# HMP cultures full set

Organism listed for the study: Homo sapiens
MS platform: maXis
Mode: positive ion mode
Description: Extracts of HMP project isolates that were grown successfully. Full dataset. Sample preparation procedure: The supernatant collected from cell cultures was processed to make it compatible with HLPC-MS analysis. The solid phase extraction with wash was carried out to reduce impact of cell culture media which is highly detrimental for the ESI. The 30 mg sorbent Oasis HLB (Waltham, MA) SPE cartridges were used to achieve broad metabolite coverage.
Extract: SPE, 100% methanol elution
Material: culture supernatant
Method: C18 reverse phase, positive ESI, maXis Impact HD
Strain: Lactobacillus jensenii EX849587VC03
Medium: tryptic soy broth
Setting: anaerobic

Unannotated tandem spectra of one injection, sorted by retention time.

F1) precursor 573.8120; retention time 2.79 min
(86.097,0.03)
(116.069,0.03)
(120.081,0.05)
(171.148,0.18)
(172.152,0.02)
(183.153,0.03)
(199.142,0.08)
(215.140,0.07)
(217.131,0.03)
(229.155,0.06)
(230.114,0.09)
(245.125,0.03)
(344.183,0.04)
(365.218,0.02)
(425.209,0.03)
(426.218,0.07)
(426.721,0.02)
(474.744,1.00)
(475.245,0.42)
(475.749,0.14)
(476.255,0.02)
(480.259,0.04)

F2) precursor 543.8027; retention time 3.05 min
(116.071,1.00)
(117.076,0.07)
(120.053,0.11)
(120.082,0.09)
(130.068,0.14)
(133.038,0.06)
(183.152,0.08)
(204.116,0.06)
(227.113,0.07)
(229.124,0.05)
(229.156,0.39)
(232.167,0.07)
(233.139,0.27)
(358.184,0.12)
(395.483,0.09)
(498.488,0.20)
(498.723,0.07)
(499.013,0.10)
(507.494,0.08)
(536.258,0.08)
(537.761,0.07)
(542.274,0.11)

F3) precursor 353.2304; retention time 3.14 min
(84.959,0.05)
(120.077,0.04)
(155.990,0.06)
(196.101,0.07)
(196.903,0.04)
(215.061,0.05)
(229.059,0.04)
(245.052,0.05)
(255.080,0.05)
(259.181,0.05)
(269.054,0.04)
(271.111,0.07)
(277.087,0.04)
(301.040,0.04)
(307.071,0.04)
(329.085,0.05)
(332.163,0.04)
(332.650,0.14)
(347.107,0.05)
(351.185,0.09)
(351.211,0.11)
(353.230,1.00)

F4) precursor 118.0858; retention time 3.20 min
(108.016,0.07)
(118.086,1.00)

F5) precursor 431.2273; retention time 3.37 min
(95.087,0.14)
(137.095,0.08)
(151.078,0.10)
(169.985,0.10)
(183.065,0.08)
(194.987,0.12)
(203.001,0.11)
(214.930,0.09)
(227.066,0.12)
(251.038,0.08)
(274.028,0.08)
(285.081,0.10)
(300.864,0.12)
(338.114,0.09)
(354.237,0.09)
(359.140,0.10)
(365.105,0.08)
(373.007,0.12)
(384.676,0.08)
(395.130,0.09)
(406.225,0.14)
(431.224,1.00)

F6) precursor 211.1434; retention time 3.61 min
(82.943,0.10)
(86.087,0.07)
(97.073,0.09)
(98.054,0.04)
(114.090,0.05)
(124.950,0.05)
(143.991,0.09)
(149.978,0.08)
(152.061,0.06)
(153.089,0.08)
(155.157,0.12)
(168.075,0.07)
(174.986,0.10)
(177.090,0.09)
(179.960,0.06)
(186.964,0.11)
(192.101,0.08)
(198.089,0.11)
(211.146,1.00)

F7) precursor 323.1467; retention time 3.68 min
(91.052,0.07)
(102.055,0.06)
(109.103,0.07)
(162.991,0.06)
(169.983,0.07)
(181.080,0.06)
(195.097,0.09)
(197.167,0.11)
(199.980,0.07)
(202.019,0.05)
(208.036,0.08)
(211.053,0.08)
(213.918,0.05)
(235.136,0.10)
(238.080,0.05)
(241.844,0.10)
(260.091,0.07)
(263.127,0.05)
(265.101,0.07)
(272.127,0.06)
(321.252,0.10)
(323.150,1.00)

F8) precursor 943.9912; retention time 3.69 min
(101.000,0.09)
(165.126,0.09)
(203.189,0.12)
(215.019,0.12)
(216.099,0.09)
(243.049,0.09)
(251.102,0.09)
(259.188,0.12)
(283.210,0.16)
(291.791,0.10)
(299.209,0.10)
(356.837,0.09)
(383.062,0.10)
(422.178,0.10)
(439.355,0.19)
(440.357,0.24)
(508.930,0.16)
(595.483,0.09)
(630.261,0.09)
(698.193,0.10)
(809.826,0.10)
(943.994,1.00)

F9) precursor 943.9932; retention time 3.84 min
(96.929,0.07)
(166.044,0.08)
(223.160,0.08)
(245.933,0.07)
(246.972,0.06)
(249.180,0.11)
(307.962,0.08)
(313.176,0.06)
(380.959,0.06)
(392.398,0.08)
(416.285,0.07)
(439.038,0.06)
(450.857,0.06)
(668.793,0.08)
(715.919,0.11)
(719.822,0.07)
(777.348,0.07)
(788.331,0.09)
(805.377,0.07)
(818.623,0.06)
(883.172,0.07)
(943.991,1.00)

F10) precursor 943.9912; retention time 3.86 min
(115.024,0.10)
(166.977,0.10)
(230.108,0.09)
(249.113,0.09)
(304.867,0.15)
(310.660,0.14)
(330.218,0.09)
(345.384,0.10)
(375.044,0.10)
(404.481,0.12)
(417.011,0.13)
(450.783,0.09)
(518.962,0.12)
(525.051,0.09)
(530.266,0.09)
(531.406,0.09)
(681.404,0.17)
(686.937,0.10)
(695.029,0.11)
(772.782,0.13)
(848.755,0.08)
(943.990,1.00)

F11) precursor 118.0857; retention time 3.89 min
(77.929,0.08)
(118.085,1.00)

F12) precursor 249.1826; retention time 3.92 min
(91.049,0.16)
(98.975,0.09)
(107.082,0.18)
(108.022,0.16)
(123.042,0.10)
(135.078,0.39)
(139.086,0.15)
(149.012,0.15)
(169.051,0.52)
(173.014,0.19)
(177.112,0.10)
(178.054,0.30)
(181.069,0.12)
(190.092,0.09)
(191.105,0.14)
(209.076,0.17)
(210.046,0.12)
(227.058,0.09)
(227.083,0.10)
(236.093,0.12)
(246.259,0.10)
(249.182,1.00)

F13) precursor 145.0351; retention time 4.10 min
(84.958,0.05)
(85.033,0.11)
(104.007,0.33)
(110.975,0.09)
(111.970,0.08)
(118.966,0.11)
(122.018,1.00)
(127.032,0.08)
(127.075,0.07)
(128.014,0.07)
(130.990,0.11)
(133.045,0.13)
(140.039,0.12)

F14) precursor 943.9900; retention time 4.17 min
(125.029,0.10)
(152.891,0.10)
(208.944,0.11)
(227.090,0.15)
(283.081,0.12)
(302.928,0.09)
(316.898,0.13)
(347.064,0.10)
(352.007,0.10)
(368.999,0.11)
(431.913,0.09)
(469.014,0.09)
(488.963,0.12)
(562.637,0.12)
(768.619,0.11)
(816.997,0.14)
(843.499,0.11)
(847.102,0.10)
(863.026,0.10)
(868.993,0.16)
(938.062,0.14)
(943.987,1.00)

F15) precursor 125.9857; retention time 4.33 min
(84.959,1.00)
(96.998,0.09)
(106.028,0.10)
(109.935,0.12)
(110.975,0.06)

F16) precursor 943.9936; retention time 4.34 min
(80.946,0.11)
(187.112,0.12)
(213.113,0.11)
(277.114,0.11)
(295.147,0.11)
(299.161,0.11)
(322.196,0.12)
(350.924,0.10)
(404.003,0.10)
(458.862,0.13)
(465.131,0.16)
(484.890,0.15)
(556.229,0.11)
(572.000,0.15)
(624.763,0.12)
(676.991,0.16)
(706.347,0.14)
(802.855,0.12)
(851.357,0.11)
(852.969,0.12)
(876.424,0.12)
(943.987,1.00)

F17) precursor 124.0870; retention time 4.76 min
(123.091,0.15)
(124.037,0.08)
(124.058,0.14)
(124.087,1.00)

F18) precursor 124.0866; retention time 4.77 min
(80.051,0.11)
(84.961,0.11)
(106.073,0.18)
(124.085,1.00)

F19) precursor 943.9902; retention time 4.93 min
(161.043,0.10)
(182.940,0.14)
(228.949,0.12)
(231.941,0.10)
(241.180,0.12)
(257.020,0.11)
(335.930,0.10)
(345.177,0.15)
(397.438,0.12)
(561.314,0.09)
(568.392,0.14)
(602.722,0.10)
(640.585,0.19)
(715.873,0.12)
(716.715,0.11)
(726.306,0.09)
(732.513,0.10)
(745.339,0.13)
(752.356,0.10)
(841.915,0.11)
(850.574,0.09)
(943.986,1.00)

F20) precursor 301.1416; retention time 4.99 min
(80.947,0.06)
(88.072,0.08)
(90.967,0.07)
(123.116,0.09)
(130.069,0.07)
(141.015,0.09)
(167.027,0.07)
(173.133,0.10)
(181.014,0.07)
(195.097,0.16)
(198.988,0.10)
(200.031,0.08)
(211.014,0.09)
(216.047,0.10)
(221.005,0.07)
(231.142,0.11)
(245.126,0.08)
(255.974,0.09)
(263.011,0.08)
(285.156,0.07)
(292.924,0.10)
(301.145,1.00)

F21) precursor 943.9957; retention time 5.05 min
(88.982,0.14)
(140.067,0.09)
(177.049,0.09)
(236.982,0.11)
(268.111,0.09)
(275.164,0.16)
(277.167,0.12)
(321.840,0.11)
(344.398,0.13)
(414.661,0.14)
(425.063,0.10)
(479.400,0.09)
(516.944,0.11)
(575.674,0.13)
(622.989,0.10)
(636.144,0.09)
(641.960,0.12)
(662.485,0.10)
(697.447,0.11)
(730.440,0.09)
(782.716,0.10)
(943.994,1.00)

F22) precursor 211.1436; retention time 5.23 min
(80.945,0.06)
(82.945,0.04)
(86.096,0.07)
(90.904,0.05)
(107.086,0.09)
(133.971,0.05)
(140.040,0.07)
(141.029,0.07)
(149.011,0.05)
(149.071,0.06)
(149.940,0.04)
(151.114,0.06)
(152.100,0.06)
(155.155,0.05)
(159.004,0.09)
(178.065,0.09)
(187.066,0.07)
(190.048,0.09)
(193.132,0.09)
(204.964,0.14)
(211.141,1.00)

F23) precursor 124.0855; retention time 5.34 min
(78.037,0.06)
(84.961,0.25)
(85.043,0.10)
(93.950,0.08)
(106.070,0.12)
(115.963,0.05)
(117.958,0.08)
(124.085,1.00)

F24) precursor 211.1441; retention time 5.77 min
(80.947,0.10)
(84.958,0.10)
(86.095,0.06)
(98.071,0.07)
(136.010,0.06)
(140.997,0.06)
(155.154,0.06)
(155.975,0.04)
(158.957,0.07)
(168.076,0.06)
(168.945,0.04)
(169.013,0.06)
(170.191,0.07)
(176.984,0.08)
(187.028,0.08)
(192.026,0.09)
(193.935,0.05)
(207.989,0.07)
(211.146,1.00)

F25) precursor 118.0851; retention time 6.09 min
(74.929,0.06)
(94.938,0.11)
(96.990,0.07)
(104.939,0.07)
(118.086,1.00)

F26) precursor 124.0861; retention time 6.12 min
(80.050,0.07)
(83.060,0.09)
(84.054,0.10)
(84.960,0.06)
(85.940,0.08)
(106.072,0.07)
(107.058,0.06)
(116.969,0.05)
(124.084,1.00)

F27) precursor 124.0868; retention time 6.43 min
(83.062,0.06)
(102.972,0.05)
(116.973,0.05)
(124.085,1.00)

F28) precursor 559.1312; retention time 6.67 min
(136.087,0.05)
(168.981,0.04)
(193.026,0.03)
(227.048,0.08)
(320.790,0.07)
(324.313,0.04)
(339.041,0.08)
(357.042,0.03)
(357.083,0.04)
(362.146,0.03)
(373.097,0.04)
(380.975,0.05)
(421.968,0.08)
(427.813,0.05)
(446.112,0.04)
(498.272,0.04)
(559.130,1.00)

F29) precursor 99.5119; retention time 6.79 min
(88.004,0.27)
(89.000,0.10)
(91.987,0.08)
(96.004,0.13)
(97.010,1.00)

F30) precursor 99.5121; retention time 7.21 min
(79.997,0.05)
(88.003,0.66)
(89.003,0.25)
(97.011,1.00)
(98.004,0.16)

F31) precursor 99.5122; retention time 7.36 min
(82.067,0.14)
(88.005,0.26)
(89.002,0.20)
(92.948,0.06)
(97.009,1.00)
(98.007,0.22)

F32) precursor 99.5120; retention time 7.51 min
(78.995,0.09)
(88.006,0.74)
(97.009,1.00)
(98.005,0.18)

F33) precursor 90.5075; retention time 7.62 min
(79.510,0.19)
(80.946,0.18)
(88.004,1.00)
(89.003,0.26)

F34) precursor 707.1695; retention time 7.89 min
(80.947,0.07)
(226.043,0.04)
(248.997,0.04)
(266.998,0.04)
(281.038,0.04)
(283.045,0.05)
(284.044,0.04)
(300.075,0.04)
(314.776,0.05)
(325.996,0.06)
(343.029,0.04)
(360.028,0.03)
(373.097,0.07)
(426.801,0.05)
(429.093,0.09)
(455.812,0.05)
(459.673,0.04)
(464.687,0.04)
(703.463,0.05)
(705.010,0.04)
(705.476,0.04)
(707.170,1.00)

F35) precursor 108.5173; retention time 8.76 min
(82.063,1.00)
(88.009,0.76)

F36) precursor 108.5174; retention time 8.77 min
(108.053,0.33)
(108.079,1.00)
(108.787,0.47)

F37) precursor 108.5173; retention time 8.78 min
(86.998,0.96)
(88.005,1.00)

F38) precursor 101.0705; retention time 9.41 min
(79.996,0.09)
(84.088,0.11)
(101.072,1.00)

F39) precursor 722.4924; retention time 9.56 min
(147.116,0.03)
(251.044,0.05)
(327.077,0.14)
(328.079,0.02)
(363.166,0.02)
(383.140,0.05)
(439.200,0.16)
(440.205,0.05)
(495.268,0.33)
(496.269,0.07)
(551.330,0.04)
(552.328,0.03)
(607.389,0.13)
(608.396,0.05)
(609.406,0.02)
(663.367,0.03)
(663.455,0.50)
(664.458,0.29)
(665.475,0.03)
(685.435,1.00)
(686.435,0.20)
(687.416,0.02)

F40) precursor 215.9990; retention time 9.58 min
(80.949,0.06)
(87.977,1.00)
(127.051,0.07)
(133.930,0.11)
(134.066,0.06)
(135.070,0.07)
(145.085,0.04)
(147.068,0.07)
(148.079,0.04)
(171.950,0.05)
(173.050,0.08)
(173.103,0.05)
(173.991,0.66)
(174.996,0.07)
(176.112,0.05)
(187.122,0.06)
(199.082,0.05)

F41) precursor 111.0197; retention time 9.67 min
(79.000,0.21)
(83.060,0.08)
(83.996,0.15)
(84.995,0.10)
(87.004,0.09)
(88.005,0.94)
(88.939,0.07)
(89.003,0.25)
(89.906,0.05)
(89.974,0.08)
(91.007,0.08)
(97.010,1.00)
(98.006,0.09)
(101.011,0.08)
(106.012,0.38)
(107.014,0.09)
(109.018,0.28)

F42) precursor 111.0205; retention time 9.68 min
(78.999,0.14)
(80.995,0.05)
(83.997,0.08)
(88.005,0.52)
(89.001,0.17)
(97.010,1.00)
(98.006,0.09)
(100.012,0.16)
(100.951,0.08)
(101.010,0.11)
(106.013,0.42)

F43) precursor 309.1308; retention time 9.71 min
(80.949,0.25)
(97.100,0.11)
(104.001,0.10)
(129.149,0.12)
(138.904,0.09)
(142.946,0.07)
(155.056,0.08)
(162.124,0.09)
(178.066,0.10)
(201.001,0.12)
(207.148,0.15)
(214.137,0.06)
(226.047,0.08)
(239.976,0.16)
(240.876,0.08)
(245.099,0.11)
(249.252,0.09)
(251.010,0.08)
(265.175,0.07)
(293.138,0.16)
(304.231,0.07)
(309.134,1.00)

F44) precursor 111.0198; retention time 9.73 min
(79.000,0.35)
(87.991,0.11)
(88.005,0.37)
(89.002,0.36)
(97.010,1.00)
(98.006,0.28)
(100.010,0.13)
(106.016,0.42)

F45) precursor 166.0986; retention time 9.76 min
(83.059,0.06)
(84.043,0.06)
(99.094,0.08)
(103.055,0.05)
(107.057,0.09)
(107.967,0.06)
(109.077,0.06)
(120.070,0.08)
(123.096,0.05)
(124.086,0.40)
(125.077,0.12)
(126.052,0.06)
(126.085,0.07)
(137.983,0.06)
(140.117,0.06)
(142.986,0.08)
(147.948,0.07)
(148.088,0.15)
(149.074,0.06)
(157.083,0.07)
(164.034,0.06)
(166.100,1.00)

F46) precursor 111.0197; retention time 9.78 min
(79.998,0.08)
(82.062,0.09)
(88.005,0.78)
(89.003,0.09)
(97.009,1.00)
(98.003,0.15)
(100.014,0.08)
(106.025,0.12)
(107.011,0.05)

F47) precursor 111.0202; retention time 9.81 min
(78.998,0.25)
(88.007,0.53)
(89.001,0.23)
(97.009,1.00)
(98.007,0.28)
(100.010,0.13)
(106.014,0.30)
(109.076,0.10)
(111.018,0.12)

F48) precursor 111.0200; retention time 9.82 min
(77.996,0.12)
(88.004,0.85)
(89.000,0.17)
(97.009,1.00)
(98.006,0.36)
(100.013,0.09)
(106.015,0.09)
(106.027,0.16)
(109.020,0.16)

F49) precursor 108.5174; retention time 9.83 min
(99.507,1.00)

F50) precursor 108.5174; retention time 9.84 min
(108.054,0.27)
(108.082,1.00)
(108.520,0.27)

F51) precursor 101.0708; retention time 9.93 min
(98.004,0.02)
(101.071,1.00)

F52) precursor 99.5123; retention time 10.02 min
(78.999,0.09)
(79.997,0.05)
(83.999,0.03)
(87.004,0.30)
(88.004,0.70)
(88.122,0.02)
(89.002,0.16)
(89.999,0.04)
(91.006,0.03)
(91.988,0.02)
(92.072,0.02)
(93.002,0.03)
(96.009,0.17)
(97.009,1.00)
(97.058,0.02)
(98.007,0.19)

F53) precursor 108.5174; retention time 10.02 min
(77.998,0.14)
(82.014,0.01)
(82.995,0.03)
(85.931,0.01)
(86.007,0.11)
(87.004,1.00)
(88.005,0.06)
(89.007,0.01)
(90.946,0.01)
(90.972,0.01)
(93.003,0.01)
(93.963,0.02)
(95.011,0.05)
(96.009,0.30)
(97.009,0.04)
(99.011,0.03)
(99.948,0.03)
(105.015,0.02)
